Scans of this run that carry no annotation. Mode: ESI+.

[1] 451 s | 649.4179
n;peak_mz;I
1;635.3344;12
2;635.1696;6
3;609.3463;7
4;593.3135;11
5;575.3143;33
6;565.3151;6
7;561.2847;10
8;557.3029;6
9;549.3303;6
10;445.2375;6
11;349.1994;12
12;348.1959;26
13;347.1935;100
14;345.1670;6
15;327.2268;7
16;215.0978;6
17;184.1248;6
18;184.0705;14
19;167.1524;6
20;147.0864;6
21;135.1224;9
22;107.0849;5

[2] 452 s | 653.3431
n;peak_mz;I
1;653.3447;100
2;636.3416;12
3;635.4576;5
4;635.3356;23
5;609.3493;12
6;595.3176;8
7;594.3256;11
8;593.3228;15
9;592.3481;7
10;576.3040;11
11;575.3132;29
12;561.2770;8
13;558.2998;6
14;557.3023;9
15;550.3395;11
16;532.3411;5
17;531.3201;8
18;480.2473;6
19;422.2420;5
20;367.2171;5
21;348.1885;5
22;347.1902;6

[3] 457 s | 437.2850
n;peak_mz;I
1;405.2164;11
2;404.2867;28
3;403.2841;100
4;375.2908;11
5;349.1994;31
6;333.1949;13
7;313.2040;11
8;303.2674;12
9;277.1089;15
10;276.9433;15
11;275.2007;12
12;275.1677;11
13;261.0654;11
14;238.1135;11
15;235.1227;11
16;235.0952;11
17;221.1096;21
18;188.9168;12
19;183.0681;14
20;180.9550;11
21;109.0975;12
22;107.9655;12

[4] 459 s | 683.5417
n;peak_mz;I
1;631.3203;9
2;557.1276;9
3;492.2845;17
4;479.2663;9
5;466.8138;10
6;461.3262;10
7;392.8775;10
8;357.7862;10
9;356.2332;9
10;355.2218;25
11;354.2690;35
12;353.2660;100
13;351.1357;10
14;339.1423;9
15;331.9136;10
16;331.1744;9
17;325.1574;10
18;290.1090;10
19;223.0900;9
20;216.9119;10
21;184.0776;18
22;107.9656;23

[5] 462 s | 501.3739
n;peak_mz;I
1;501.3720;100
2;499.3572;8
3;484.2293;7
4;472.3221;9
5;463.3034;7
6;452.2372;9
7;415.1728;8
8;388.8410;9
9;378.8751;9
10;355.1637;8
11;345.0392;7
12;310.8845;11
13;307.9474;8
14;305.1564;8
15;299.2096;8
16;271.0999;11
17;242.9164;9
18;236.9210;9
19;184.0715;7
20;159.0810;8
21;135.1162;7
22;106.9528;11

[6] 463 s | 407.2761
n;peak_mz;I
1;407.2762;100
2;405.3454;7
3;405.2573;9
4;402.7692;8
5;367.2477;7
6;345.1833;7
7;295.1514;33
8;282.1808;9
9;281.1727;15
10;243.0870;7
11;209.1457;7
12;208.0185;9
13;207.9009;7
14;175.0716;9
15;175.0373;9
16;169.0468;7
17;167.0989;7
18;139.0349;9
19;137.0964;11
20;134.9980;7
21;127.1092;7
22;119.0841;8

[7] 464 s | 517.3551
n;peak_mz;I
1;517.3597;100
2;515.3603;19
3;514.3933;14
4;499.3649;11
5;474.3906;11
6;464.3534;10
7;457.1554;10
8;450.8584;10
9;427.8466;12
10;394.8722;11
11;388.2760;9
12;374.9380;20
13;347.2718;12
14;298.9032;10
15;283.8721;10
16;267.1591;9
17;239.1716;8
18;237.0434;9
19;236.9730;12
20;179.0676;9
21;102.9548;9
22;95.0844;11

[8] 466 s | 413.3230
n;peak_mz;I
1;413.3239;100
2;385.2054;8
3;370.3969;8
4;370.2016;10
5;368.1878;12
6;367.1944;10
7;367.1065;8
8;356.8609;8
9;346.2416;8
10;331.2180;8
11;313.2046;12
12;302.0735;8
13;283.1181;10
14;259.9289;10
15;250.1657;11
16;231.0790;8
17;217.0556;8
18;210.0932;7
19;184.0773;10
20;160.0891;13
21;150.1242;10
22;135.0442;8

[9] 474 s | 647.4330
n;peak_mz;I
1;579.3470;7
2;463.2472;7
3;429.2923;12
4;409.3335;7
5;407.2786;10
6;362.2104;20
7;361.2072;40
8;349.2696;7
9;349.2064;7
10;345.2052;8
11;344.1925;30
12;343.1918;100
13;331.2648;7
14;328.2111;7
15;327.2187;11
16;291.1131;8
17;251.1233;7
18;237.1597;8
19;209.1306;8
20;197.1395;9
21;149.0604;7
22;145.0663;9

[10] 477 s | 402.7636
n;peak_mz;I
1;402.7632;20
2;401.2285;17
3;386.2689;20
4;385.2737;23
5;381.2257;18
6;378.9289;17
7;371.2553;23
8;347.2641;20
9;343.1930;17
10;342.2350;23
11;342.1812;26
12;341.1777;100
13;334.2962;19
14;319.1976;31
15;307.1757;19
16;184.0720;19
17;183.1033;18
18;147.1157;23
19;129.0528;17
20;125.0933;20
21;124.9932;17
22;104.1089;35

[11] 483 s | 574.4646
n;peak_mz;I
1;574.4635;100
2;561.2019;7
3;559.1577;6
4;533.3080;6
5;459.3313;6
6;450.8490;6
7;424.4481;7
8;405.2884;6
9;403.3095;6
10;403.2810;17
11;389.3071;7
12;385.2771;7
13;363.2836;8
14;355.1853;7
15;310.8802;6
16;276.1655;9
17;242.0388;8
18;237.1226;7
19;220.9338;5
20;204.9980;8
21;185.0741;9
22;104.1060;10

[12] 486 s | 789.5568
n;peak_mz;I
1;789.5572;66
2;730.4818;27
3;729.4821;100
4;701.7892;28
5;696.1804;21
6;605.4771;37
7;598.3886;22
8;583.5107;23
9;478.3604;25
10;449.2074;25
11;411.1959;21
12;407.2647;21
13;404.2840;20
14;357.7560;19
15;288.9406;27
16;285.2281;21
17;214.1305;25
18;187.1078;26
19;184.0769;55
20;175.9494;20
21;173.1309;21
22;146.9832;23

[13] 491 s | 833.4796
n;peak_mz;I
1;833.4807;22
2;831.7377;7
3;831.6047;10
4;830.5865;17
5;812.5478;8
6;763.5501;7
7;762.5717;7
8;621.4321;8
9;620.4225;13
10;589.9005;7
11;526.3361;15
12;526.2966;7
13;464.3323;8
14;454.2627;12
15;451.2011;10
16;418.9324;8
17;185.0788;10
18;185.0612;9
19;184.0734;100
20;125.0045;8
21;107.9678;10
22;104.1079;9

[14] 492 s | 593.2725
n;peak_mz;I
1;593.2762;100
2;591.2450;14
3;552.1743;12
4;535.2601;16
5;533.2644;14
6;530.2211;14
7;516.2370;16
8;509.2701;19
9;464.9029;12
10;336.9327;14
11;334.9994;16
12;307.1867;12
13;298.1539;15
14;281.2062;12
15;252.8866;18
16;226.9502;16
17;211.0868;18
18;189.1554;13
19;184.0716;16
20;165.1266;14
21;123.0387;16
22;113.0577;14

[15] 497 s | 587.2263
n;peak_mz;I
1;587.2283;100
2;585.3263;3
3;544.2388;5
4;543.2411;12
5;528.2111;7
6;527.2010;7
7;513.2082;5
8;512.2178;4
9;510.1814;3
10;504.1579;3
11;500.2377;3
12;484.2215;5
13;455.2084;3
14;386.1962;3
15;319.0818;3
16;311.0702;3
17;279.2237;4
18;263.1245;3
19;249.1499;3
20;236.1005;3
21;158.9630;3
22;100.9133;3

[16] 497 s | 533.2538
n;peak_mz;I
1;533.2540;100
2;531.3724;30
3;531.1740;18
4;530.3787;23
5;517.2560;20
6;516.2541;54
7;515.6260;17
8;515.2458;53
9;505.2671;18
10;490.2729;17
11;490.2244;17
12;471.2270;18
13;464.3517;21
14;371.2782;17
15;360.8077;18
16;343.2963;20
17;342.1960;21
18;342.1716;21
19;272.1623;21
20;265.1720;21
21;233.1497;18
22;119.0862;18

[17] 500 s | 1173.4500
n;peak_mz;I
1;917.0345;2
2;828.5770;3
3;661.8479;3
4;591.6555;3
5;591.5974;2
6;591.2635;3
7;590.2382;3
8;589.2368;13
9;588.4178;3
10;588.3442;5
11;588.2281;54
12;587.6976;2
13;587.3806;3
14;587.3344;2
15;587.2308;100
16;587.1236;2
17;575.8796;2
18;566.4387;2
19;411.3210;3
20;327.7968;2
21;294.9354;3
22;156.9869;4

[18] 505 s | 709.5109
n;peak_mz;I
1;706.5068;16
2;679.5206;16
3;592.4451;17
4;531.1650;15
5;524.4203;15
6;523.4352;17
7;412.3188;15
8;378.2479;25
9;377.2416;100
10;372.8945;16
11;371.2218;31
12;366.8968;16
13;366.8625;17
14;350.1221;15
15;310.0182;16
16;291.0623;19
17;223.0959;18
18;208.8920;15
19;186.2080;16
20;185.0745;17
21;184.0733;62
22;106.0470;17

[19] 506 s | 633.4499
n;peak_mz;I
1;633.4503;57
2;541.4048;43
3;362.2730;39
4;359.2565;49
5;333.2390;65
6;332.2290;42
7;331.2254;100
8;297.2579;36
9;285.2210;36
10;255.1698;33
11;215.1764;34
12;213.1600;35
13;201.1685;72
14;187.1483;40
15;173.1324;34
16;161.1306;62
17;159.1180;35
18;133.1055;42
19;131.0863;35
20;119.0870;49
21;109.0999;54
22;105.0688;41

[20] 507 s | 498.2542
n;peak_mz;I
1;498.2604;69
2;421.0911;23
3;370.1646;14
4;361.6575;18
5;361.1600;65
6;359.2631;18
7;347.7546;15
8;347.1446;55
9;341.1783;100
10;331.1589;24
11;320.1214;13
12;314.1530;17
13;313.1473;39
14;266.1171;41
15;228.0589;27
16;220.0599;15
17;219.0473;20
18;211.0581;18
19;201.1673;17
20;158.9599;18
21;119.0830;21
22;117.0554;13

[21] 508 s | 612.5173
n;peak_mz;I
1;612.5195;100
2;610.5020;7
3;498.7565;5
4;357.2876;4
5;299.2207;4
6;298.2119;11
7;297.3122;5
8;297.2046;38
9;295.2159;5
10;275.2570;5
11;262.1764;4
12;257.2484;15
13;250.1658;5
14;239.2356;9
15;235.1351;4
16;215.1540;4
17;211.1405;4
18;196.1787;5
19;195.1774;8
20;177.1606;9
21;144.1075;5
22;137.1243;4

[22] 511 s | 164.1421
n;peak_mz;I
1;164.1433;11
2;150.1193;17
3;149.1222;28
4;148.1362;14
5;148.1084;14
6;147.0796;8
7;137.1663;8
8;137.1080;15
9;136.1061;33
10;135.1023;100
11;134.0956;39
12;121.0849;22
13;120.0808;14
14;119.0689;5

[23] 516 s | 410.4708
n;peak_mz;I
1;410.4718;100
2;408.2794;4
3;407.8935;5
4;407.7890;4
5;311.1404;9
6;294.9047;2
7;270.9751;7
8;270.3007;5
9;243.0062;6
10;242.2902;9
11;221.0732;6
12;201.0230;8
13;186.2185;5
14;185.0772;7
15;184.0743;6
16;177.0149;7
17;165.1212;6
18;150.1339;9

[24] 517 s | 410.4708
n;peak_mz;I
1;410.4710;100
2;406.6651;5
3;337.3311;5
4;315.0850;6
5;280.0761;6
6;256.0581;7
7;243.0035;6
8;221.1209;6
9;208.0159;6
10;197.1064;8
11;184.0717;9
12;181.1859;7
13;181.0199;7
14;179.1717;6
15;179.1397;7
16;177.1264;4
17;175.0112;8
18;171.0479;7
19;150.1317;7
20;145.0210;8
21;137.1315;9
22;121.0994;8

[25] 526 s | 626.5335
n;peak_mz;I
1;626.5300;100
2;531.8992;18
3;404.9128;16
4;339.2707;17
5;331.2397;19
6;328.8824;15
7;283.1882;17
8;283.0143;21
9;258.2471;16
10;230.1632;16
11;226.9496;35
12;214.1364;19
13;211.1503;16
14;207.1354;15
15;205.0811;17
16;200.9509;45
17;197.1285;16
18;165.0881;20
19;135.1182;16
20;133.0993;15
21;119.0884;16
22;100.0834;19

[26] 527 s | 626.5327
n;peak_mz;I
1;626.5327;100
2;624.5980;9
3;624.0360;9
4;599.4117;10
5;545.3578;14
6;352.8570;11
7;340.3529;9
8;312.2227;11
9;311.2148;14
10;299.0270;10
11;283.1972;11
12;256.1980;9
13;254.1982;10
14;200.1578;9
15;199.1464;16
16;190.9192;10
17;181.0846;9
18;163.1477;12
19;158.9630;12
20;158.1111;11
21;144.0993;11
22;103.0416;10

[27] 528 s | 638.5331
n;peak_mz;I
1;638.5356;100
2;309.1295;4
3;296.1949;5
4;295.1895;29
5;289.1545;4
6;267.2687;11
7;265.1920;5
8;249.2542;4
9;249.1442;5
10;226.9474;5
11;221.1536;5
12;212.0974;5
13;193.1610;9
14;176.1505;7
15;175.1473;5
16;165.1242;5
17;158.9608;5
18;151.1507;11
19;144.0996;5
20;139.1150;7
21;138.1285;5
22;109.1031;14

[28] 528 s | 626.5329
n;peak_mz;I
1;626.5341;100
2;624.5269;15
3;473.1310;14
4;432.7642;13
5;421.3109;13
6;372.8184;12
7;371.1717;12
8;341.8827;12
9;325.8979;15
10;308.8321;15
11;284.1913;15
12;283.1923;46
13;271.1167;13
14;267.2670;15
15;260.9121;16
16;235.1327;13
17;222.1284;16
18;221.1507;13
19;209.1859;15
20;200.9532;24
21;172.0933;14
22;145.1050;12

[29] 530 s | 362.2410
n;peak_mz;I
1;362.2419;100
2;300.8887;7
3;215.1893;12
4;176.9702;13
5;149.0252;27
6;140.9636;16
7;131.0867;19
8;123.1160;19
9;123.0740;17
10;107.0805;19

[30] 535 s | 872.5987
n;peak_mz;I
1;872.5966;100
2;804.5669;20
3;789.5447;17
4;788.6319;13
5;731.4880;13
6;720.9232;11
7;677.8710;11
8;668.8749;12
9;621.7108;12
10;621.5272;15
11;542.8829;15
12;540.8954;13
13;531.8801;12
14;455.3439;13
15;401.1765;13
16;388.8516;11
17;378.9287;12
18;336.9246;15
19;335.2609;12
20;243.9407;15
21;226.9527;28
22;132.0977;15

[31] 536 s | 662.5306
n;peak_mz;I
1;631.1996;9
2;605.4630;9
3;604.4609;40
4;603.4557;100
5;559.4672;16
6;538.5005;9
7;521.4625;10
8;520.4495;10
9;519.4319;15
10;438.8324;10
11;400.8498;9
12;339.2629;13
13;333.2307;11
14;326.8940;9
15;320.8776;11
16;319.2567;11
17;319.1840;9
18;245.9559;11
19;237.0676;9
20;235.9016;9
21;226.9497;8
22;158.9628;9

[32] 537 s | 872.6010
n;peak_mz;I
1;872.6073;100
2;856.5832;14
3;826.3942;14
4;794.5130;15
5;791.4589;15
6;789.5507;16
7;788.5582;22
8;669.4996;14
9;493.8672;18
10;466.2040;14
11;462.8969;17
12;457.3644;15
13;453.2792;17
14;440.8954;14
15;435.2265;17
16;369.2454;15
17;307.9267;17
18;291.1204;14
19;226.9565;17
20;184.0750;14
21;148.9781;18
22;104.1233;14

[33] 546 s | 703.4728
n;peak_mz;I
1;703.4828;100
2;701.5420;14
3;701.5051;12
4;701.4102;16
5;700.6093;11
6;544.4795;15
7;535.3886;11
8;446.3188;14
9;442.8737;11
10;438.5072;14
11;431.8779;17
12;430.8487;14
13;422.3279;14
14;362.9242;18
15;331.1999;17
16;325.1576;20
17;276.9770;12
18;271.2964;15
19;226.9539;28
20;185.9922;14
21;184.0742;20
22;167.8226;22

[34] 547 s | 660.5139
n;peak_mz;I
1;599.4567;3
2;598.4599;7
3;520.4989;17
4;519.6100;4
5;519.4960;46
6;518.5677;5
7;518.4924;100
8;516.2855;3
9;502.4923;6
10;501.4848;22
11;500.4800;61
12;334.3125;3
13;281.2628;4
14;280.2627;14
15;263.2569;12
16;262.2527;45
17;245.2292;6
18;220.2246;3
19;173.0758;3
20;142.0289;4
21;134.0952;3
22;111.1134;3

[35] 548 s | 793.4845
n;peak_mz;I
1;793.4834;100
2;790.5654;9
3;730.5178;9
4;729.5174;7
5;543.2988;6
6;359.2604;10
7;332.2328;11
8;331.2260;15
9;323.2513;7
10;285.2351;7
11;283.2120;6
12;267.2059;7
13;226.9490;7
14;185.0827;10
15;184.0744;22
16;173.1311;8
17;171.1163;7
18;164.1179;6
19;161.1306;13
20;131.0849;6
21;127.0352;6
22;52.9224;6

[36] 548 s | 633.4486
n;peak_mz;I
1;633.4493;100
2;541.4139;32
3;361.2713;29
4;360.2651;44
5;359.2561;74
6;331.2277;53
7;267.2106;33
8;239.1811;41
9;229.1910;38
10;215.1800;38
11;175.1472;35
12;173.1302;58
13;163.1479;28
14;161.1307;38
15;159.1218;37
16;149.1309;44
17;147.1220;51
18;135.0794;33
19;133.1032;27
20;131.0870;53
21;121.0996;36
22;119.0875;30

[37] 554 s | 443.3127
n;peak_mz;I
1;443.3112;38
2;441.3322;12
3;441.2327;11
4;439.3160;8
5;419.1350;10
6;414.3168;8
7;413.2996;12
8;412.2912;32
9;411.4255;16
10;411.3414;10
11;411.2866;100
12;390.3053;11
13;389.2956;26
14;382.2208;11
15;345.1790;12
16;329.8245;11
17;324.3322;10
18;295.1060;13
19;221.0759;11
20;203.1389;13
21;184.8875;7
22;144.9823;14

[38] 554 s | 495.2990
n;peak_mz;I
1;495.2967;100
2;493.2380;5
3;492.5443;5
4;475.3265;6
5;435.3831;7
6;429.3044;8
7;391.1122;8
8;385.1406;7
9;357.1550;11
10;315.1512;8
11;310.3156;8
12;297.1299;5
13;285.0229;6
14;282.3112;10
15;274.8048;7
16;237.1043;9
17;233.1495;7
18;226.9503;17
19;184.0685;8
20;158.9678;9
21;124.0869;9
22;123.0406;10

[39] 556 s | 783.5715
n;peak_mz;I
1;764.5690;14
2;743.4648;10
3;738.4052;10
4;444.9447;10
5;444.8649;11
6;443.3109;9
7;415.3061;9
8;413.2611;58
9;411.2886;9
10;403.8439;9
11;394.2956;16
12;393.2988;63
13;391.2892;18
14;375.9595;8
15;241.1668;11
16;226.9545;12
17;204.0506;9
18;201.1217;10
19;185.0771;11
20;184.0741;100
21;163.1452;10
22;104.1089;10

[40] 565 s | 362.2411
n;peak_mz;I
1;362.2392;100
2;360.3644;6
3;348.1686;9
4;346.2292;7
5;269.2930;8
6;257.2142;7
7;232.0563;9
8;205.1612;8
9;180.1445;9
10;179.1396;21
11;163.1066;8
12;161.1302;9
13;158.9666;11
14;137.1331;7
15;137.1052;11
16;133.0989;6
17;123.0834;11
18;122.9763;9
19;119.0835;6
20;104.9670;9
21;95.0879;14
22;91.0525;8

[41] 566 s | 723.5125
n;peak_mz;I
1;723.5157;100
2;720.5740;14
3;720.4948;14
4;719.4900;14
5;685.4457;15
6;666.8520;16
7;638.3932;15
8;585.4595;17
9;482.7694;20
10;429.2827;14
11;387.3182;14
12;381.3489;18
13;371.1925;15
14;364.8436;19
15;359.2696;16
16;347.1555;15
17;315.0834;14
18;268.2130;14
19;242.9619;15
20;226.9472;33
21;133.0988;18
22;107.9632;17

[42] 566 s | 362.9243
n;peak_mz;I
1;361.2473;100
2;347.3743;11
3;334.2369;18
4;333.2503;14
5;331.2559;11
6;323.3716;7
7;323.3466;13
8;305.2177;18
9;303.2668;7
10;253.1861;18
11;247.2021;18
12;240.0671;20
13;233.0730;15
14;226.9505;35
15;209.0868;13
16;200.9546;16
17;179.1442;17
18;160.0759;10
19;158.9631;56
20;123.0425;22
21;90.9727;51

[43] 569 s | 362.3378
n;peak_mz;I
1;358.9093;16
2;331.2581;52
3;303.2059;45
4;300.8989;49
5;228.1450;48
6;226.9495;69
7;205.1383;42
8;203.0487;55
9;193.1616;34
10;179.1438;44
11;158.9677;100
12;145.1001;29
13;137.0825;47
14;135.0813;43
15;127.0779;58
16;123.0806;45
17;119.0842;49
18;109.0708;17
19;90.9807;54

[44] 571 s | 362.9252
n;peak_mz;I
1;361.2413;60
2;361.1605;36
3;360.2569;44
4;345.2801;28
5;331.2766;34
6;321.1264;36
7;319.2319;31
8;305.2125;40
9;249.1756;40
10;226.9516;44
11;191.1424;38
12;182.8992;32
13;180.1402;36
14;179.1416;100
15;176.9703;32
16;175.1430;43
17;171.0949;28
18;165.1523;56
19;158.9642;95
20;147.1161;36
21;139.0704;30
22;99.0866;32

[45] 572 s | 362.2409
n;peak_mz;I
1;362.2396;100
2;359.0641;4
3;358.3010;4
4;321.1548;12
5;305.1637;10
6;269.3075;9
7;250.9757;9
8;233.0773;10
9;226.9535;13
10;185.0965;7
11;184.9097;9
12;179.1445;17
13;176.9755;7
14;158.9643;17
15;123.0807;10
16;110.0708;10
17;104.9658;5
18;100.9495;7
19;90.9770;9

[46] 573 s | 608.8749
n;peak_mz;I
1;606.8802;19
2;606.6995;17
3;568.7821;16
4;493.3059;13
5;472.8884;16
6;405.8470;16
7;404.9130;15
8;403.3251;17
9;336.9255;100
10;321.1655;18
11;320.1498;19
12;282.9512;18
13;280.8928;18
14;268.9255;14
15;267.8626;16
16;265.9671;14
17;265.1401;15
18;254.9385;13
19;216.9270;15
20;209.1196;16
21;200.9540;79
22;159.0436;22

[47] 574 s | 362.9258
n;peak_mz;I
1;361.3372;12
2;361.2398;32
3;361.1935;10
4;320.2241;13
5;307.2178;15
6;305.1527;16
7;303.2229;9
8;303.1570;12
9;242.0578;10
10;240.0649;8
11;233.1103;13
12;226.9487;31
13;211.1357;13
14;211.0982;13
15;209.0732;13
16;176.9832;9
17;168.1475;15
18;167.0294;10
19;158.9646;100
20;142.9552;8
21;98.9735;16
22;90.9796;19

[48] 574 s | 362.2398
n;peak_mz;I
1;362.2397;100
2;360.3241;4
3;347.1568;6
4;307.1550;5
5;242.0517;7
6;240.0772;3
7;230.0575;8
8;226.9469;8
9;192.1007;9
10;168.8709;8
11;158.9643;15
12;135.0812;6
13;95.0824;5

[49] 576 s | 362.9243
n;peak_mz;I
1;361.2386;40
2;349.1803;40
3;344.2223;49
4;253.7477;38
5;251.0476;45
6;240.0647;38
7;230.0544;46
8;184.8930;46
9;179.1474;39
10;165.9405;33
11;158.9625;100
12;133.0992;52
13;122.9782;59
14;121.1013;42
15;104.9635;33

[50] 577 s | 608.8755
n;peak_mz;I
1;492.2799;12
2;425.2939;11
3;381.2375;13
4;378.9251;13
5;371.2168;10
6;337.8534;14
7;336.9311;19
8;335.2231;12
9;321.9106;16
10;291.8947;13
11;276.2751;11
12;273.1810;13
13;270.9796;20
14;268.9457;26
15;237.1107;10
16;226.9469;22
17;206.8948;11
18;200.9512;100
19;191.0704;13
20;190.9301;15
21;174.9556;11
22;150.1241;10

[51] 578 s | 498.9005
n;peak_mz;I
1;496.3112;15
2;454.3643;11
3;437.1631;15
4;435.3093;18
5;435.1349;19
6;429.2599;19
7;353.1376;11
8;351.2068;14
9;324.2146;18
10;297.8926;16
11;294.9412;12
12;252.8833;38
13;246.8591;15
14;237.8531;17
15;237.1079;17
16;230.8644;15
17;227.9496;21
18;226.9522;44
19;160.9642;20
20;158.9644;100
21;124.0473;10
22;107.9657;16

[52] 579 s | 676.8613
n;peak_mz;I
1;651.8060;13
2;542.9071;11
3;515.3780;12
4;508.8837;14
5;493.8802;13
6;475.9308;16
7;437.3087;15
8;421.9110;15
9;404.9250;13
10;396.3092;11
11;387.1241;13
12;379.9179;13
13;338.9814;18
14;338.9411;14
15;337.8611;15
16;336.9260;32
17;335.8558;13
18;270.9721;18
19;268.9416;14
20;201.9498;18
21;200.9541;100
22;158.9623;26

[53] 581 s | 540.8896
n;peak_mz;I
1;538.5958;17
2;538.5415;15
3;538.3070;17
4;538.2516;15
5;465.2798;15
6;421.2527;21
7;381.3191;13
8;352.1805;14
9;336.9285;18
10;286.3114;13
11;270.9760;16
12;265.9633;17
13;262.9180;13
14;252.8736;21
15;226.9494;14
16;203.0313;16
17;200.9524;100
18;193.1253;13
19;175.9547;13
20;158.9609;19
21;132.9891;16
22;131.1685;16

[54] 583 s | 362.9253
n;peak_mz;I
1;361.2653;56
2;344.2779;52
3;332.1638;44
4;246.0279;49
5;226.9529;54
6;164.1433;51
7;159.9632;38
8;158.9653;78
9;149.0240;78
10;123.0804;100
11;109.0623;63
12;102.9527;22
13;95.0844;75
14;90.9749;65

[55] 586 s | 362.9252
n;peak_mz;I
1;361.2417;42
2;361.2034;12
3;361.1753;15
4;322.1350;15
5;317.2601;12
6;303.1806;15
7;294.9417;16
8;276.0927;12
9;269.3162;10
10;263.1595;18
11;240.0520;12
12;236.8407;14
13;234.2049;15
14;227.9459;9
15;226.9510;69
16;215.0367;12
17;199.1927;13
18;161.0243;13
19;159.9679;10
20;158.9647;100
21;149.0213;14
22;90.9709;15

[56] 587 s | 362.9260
n;peak_mz;I
1;361.3556;22
2;361.2397;28
3;361.1703;18
4;359.8968;12
5;348.1544;30
6;345.3306;33
7;323.1290;26
8;305.0966;19
9;231.0604;24
10;230.0572;13
11;226.9492;100
12;193.1168;25
13;158.9657;83
14;150.1243;25
15;145.0997;26
16;90.9768;33

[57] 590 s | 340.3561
n;peak_mz;I
1;340.3572;100
2;284.2924;12
3;270.2777;9
4;256.2615;8
5;242.2466;8
6;216.2236;9
7;209.1652;12
8;200.2022;14
9;181.1561;12
10;158.9654;7
11;135.1162;14
12;130.1221;16
13;116.1037;12
14;102.1063;11
15;102.0898;31
16;100.0734;9
17;97.0623;10

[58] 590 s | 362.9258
n;peak_mz;I
1;361.2425;52
2;350.1815;38
3;320.3307;47
4;319.7860;37
5;307.2769;55
6;306.1720;43
7;305.1978;43
8;295.7014;43
9;273.1448;36
10;268.1161;45
11;243.1302;47
12;232.0570;70
13;230.0604;46
14;226.9502;58
15;205.0753;46
16;179.1370;47
17;159.9732;41
18;158.9635;100
19;140.0363;49
20;138.0603;47
21;104.9656;39
22;90.9775;50

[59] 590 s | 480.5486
n;peak_mz;I
1;480.5490;100
2;478.2906;10
3;462.1428;8
4;452.2663;8
5;434.1676;8
6;420.2198;8
7;413.2849;9
8;392.4120;13
9;391.2381;8
10;354.1514;9
11;337.1989;10
12;315.1515;9
13;257.2979;8
14;257.1096;16
15;243.9035;10
16;240.2652;10
17;220.0180;10
18;216.9236;8
19;206.9004;8
20;200.9532;13
21;129.9882;9
22;126.1260;12

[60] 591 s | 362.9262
n;peak_mz;I
1;361.2466;15
2;361.2079;12
3;361.1625;11
4;360.3498;14
5;307.2311;13
6;294.9383;12
7;267.1976;10
8;230.0571;14
9;227.9489;12
10;226.9523;27
11;179.1738;15
12;179.1391;11
13;178.9820;13
14;170.1505;12
15;158.9640;100
16;153.1282;15
17;149.0262;10
18;139.0508;11
19;137.1333;18
20;125.1265;15
21;109.1037;11
22;95.0874;17

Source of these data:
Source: Acropora yongei
Instrument: maXis
Run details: extract: 70% methanol; method: C18 UPLC, positive ESI, maXis Q-TOF; material: coral tissue extract
Study: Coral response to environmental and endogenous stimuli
